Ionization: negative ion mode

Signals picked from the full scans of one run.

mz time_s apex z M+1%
190.923 1069 9.2e1 - -
766.559 1069 7.4e1 - -
818.459 1069 4.2e1 - -
644.604 1071 7.0e1 - -
102.946 1074 9.1e1 - -
675.584 1074 6.1e1 - -
146.933 1075 9.5e1 - -
307.850 1075 5.8e1 - -
216.821 1075 4.4e1 - -
352.842 1076 6.3e1 - -
525.679 1076 5.4e1 - -
298.781 1076 5.0e1 - -
218.821 1076 4.4e1 - -
190.922 1077 8.3e1 - -
363.712 1077 6.7e1 - -
217.823 1077 6.4e1 - -
144.893 1077 4.7e1 - -
549.581 1077 4.2e1 - -
259.818 1077 3.8e1 - -
215.821 1077 3.5e1 - -
164.889 1078 1.4e2 - -
360.710 1078 1.1e2 - -
146.894 1078 7.5e1 - -
566.622 1078 5.9e1 - -
401.703 1078 4.1e1 - -
376.707 1078 3.9e1 - -
355.705 1078 3.7e1 - -
562.635 1078 3.6e1 - -
148.896 1078 3.5e1 - -
161.888 1080 1.3e2 - -
358.709 1080 9.0e1 - -
595.554 1080 7.1e1 - -
590.558 1080 6.6e1 - -
664.479 1080 5.8e1 - -
564.616 1080 5.5e1 - -
433.653 1080 5.3e1 - -
601.569 1080 4.4e1 - -
545.593 1080 3.8e1 - -
783.437 1080 3.6e1 - -
829.390 1080 3.6e1 - -
541.577 1080 3.5e1 - -
306.777 1081 1.8e2 - -
362.712 1081 9.7e1 - -
451.671 1081 9.1e1 - -
593.557 1081 8.4e1 - -
453.675 1081 8.1e1 - -
517.599 1081 7.5e1 - -
190.883 1081 6.7e1 - -
399.704 1081 5.3e1 - -
143.894 1081 4.2e1 - -
192.885 1081 3.9e1 - -
577.552 1081 3.8e1 - -
804.390 1081 3.7e1 - -
305.777 1082 1.6e2 - -
448.667 1082 1.1e2 - -
310.779 1082 1.0e2 - -
363.708 1082 8.8e1 - -
446.665 1082 7.7e1 - -
357.710 1082 6.5e1 - -
550.587 1082 5.9e1 - -
513.594 1082 5.9e1 - -
516.592 1082 5.5e1 - -
366.716 1082 5.3e1 - -
442.667 1082 4.8e1 - -
584.559 1082 4.4e1 - -
568.609 1082 4.4e1 - -
355.711 1082 4.3e1 - -
805.371 1082 4.2e1 - -
694.472 1082 4.1e1 - -
188.883 1082 3.7e1 - -
307.777 1083 1.4e2 - -
361.710 1083 1.0e2 - -
301.778 1083 9.4e1 - -
300.777 1083 8.7e1 - -
593.565 1083 8.5e1 - -
597.561 1083 7.8e1 - -
359.705 1083 7.7e1 - -
591.551 1083 7.0e1 - -
299.780 1083 6.4e1 - -
522.589 1083 6.3e1 - -
588.547 1083 5.6e1 - -
741.469 1083 5.5e1 - -
356.710 1083 5.1e1 - -
570.611 1083 5.1e1 - -
365.709 1083 5.0e1 - -
546.587 1083 4.7e1 - -
187.883 1083 4.6e1 - -
551.589 1083 4.5e1 - -
478.654 1083 4.4e1 - -
654.490 1083 4.3e1 - -
736.444 1083 3.8e1 - -
653.483 1083 3.8e1 - -
581.562 1083 3.8e1 - -
621.548 1083 3.6e1 - -
304.777 1084 2.0e2 - -
302.777 1084 1.8e2 - -
450.668 1084 1.2e2 - -
449.672 1084 1.1e2 - -
452.673 1084 9.8e1 - -
300.775 1084 8.1e1 - -
445.668 1084 7.1e1 - -
517.585 1084 6.8e1 - -
454.671 1084 6.6e1 - -
598.563 1084 6.6e1 - -
518.591 1084 5.9e1 - -
408.697 1084 5.8e1 - -
524.601 1084 5.7e1 - -
406.704 1084 5.7e1 - -
366.710 1084 5.7e1 - -
405.698 1084 5.5e1 - -
662.482 1084 5.5e1 - -
188.880 1084 5.4e1 - -
587.556 1084 5.2e1 - -
184.883 1084 4.9e1 - -
296.781 1084 4.8e1 - -
503.593 1084 4.8e1 - -
443.664 1084 4.7e1 - -
585.549 1084 4.3e1 - -
734.445 1084 4.2e1 - -
692.484 1084 3.9e1 - -
308.777 1085 1.4e2 - -
303.778 1085 1.1e2 - -
594.561 1085 8.1e1 - -
299.776 1085 6.5e1 - -
659.475 1085 5.5e1 - -
599.571 1085 5.4e1 - -
298.781 1085 5.0e1 - -
400.695 1085 4.9e1 - -
504.598 1085 4.8e1 - -
583.562 1085 4.8e1 - -
735.439 1085 4.5e1 - -
586.554 1085 4.5e1 - -
627.544 1085 3.8e1 - -
444.667 1086 6.2e1 - -
402.698 1086 6.0e1 - -
515.591 1086 5.1e1 - -
514.611 1086 5.1e1 - -
509.602 1086 4.7e1 - -
443.676 1086 4.6e1 - -
601.559 1086 4.1e1 - -
439.666 1087 4.2e1 - -
501.600 1087 3.7e1 - -
519.585 1088 5.4e1 - -
296.786 1088 4.7e1 - -
508.610 1089 5.2e1 - -
510.608 1089 4.2e1 - -
504.606 1091 5.4e1 - -
552.594 1091 4.1e1 - -
248.932 1092 4.9e1 - -
405.707 1092 4.6e1 - -
440.670 1092 3.5e1 - -
365.715 1094 6.0e1 - -
398.696 1094 3.4e1 - -
516.606 1095 3.7e1 - -
433.659 1096 4.4e1 - -
593.555 1098 4.3e1 - -
358.708 1098 4.2e1 - -
366.711 1099 4.1e1 - -
392.818 1100 3.9e1 - -
394.821 1100 3.4e1 - -
362.706 1101 6.8e1 - -
447.669 1101 4.9e1 - -
307.778 1102 7.6e1 - -
446.674 1102 4.7e1 - -
359.711 1103 4.5e1 - -
300.781 1104 6.3e1 - -
248.932 1105 6.0e1 - -
246.931 1106 4.1e1 - -
507.600 1107 3.5e1 - -
309.772 1108 3.5e1 - -
358.715 1110 3.6e1 - -
366.717 1111 3.9e1 - -
449.674 1112 3.8e1 - -
446.664 1112 3.5e1 - -
454.665 1115 3.7e1 - -
364.710 1117 4.9e1 - -
301.782 1120 6.0e1 - -
300.783 1121 6.3e1 - -
452.673 1121 3.5e1 - -
303.780 1124 6.2e1 - -
361.706 1130 3.8e1 - -
364.716 1132 3.5e1 - -
246.931 1136 5.4e1 - -
363.711 1138 4.7e1 - -
365.712 1140 3.8e1 - -
364.716 1140 3.4e1 - -
300.779 1142 5.6e1 - -
310.779 1143 5.1e1 - -
306.776 1145 8.0e1 - -
363.716 1145 4.8e1 - -
301.779 1147 4.6e1 - -
146.894 1147 3.7e1 - -
308.774 1149 6.3e1 - -
307.774 1150 5.7e1 - -
363.709 1150 3.8e1 - -
303.781 1151 5.1e1 - -
300.785 1151 4.2e1 - -
310.774 1152 4.1e1 - -
364.715 1161 4.2e1 - -
298.784 1162 3.9e1 - -
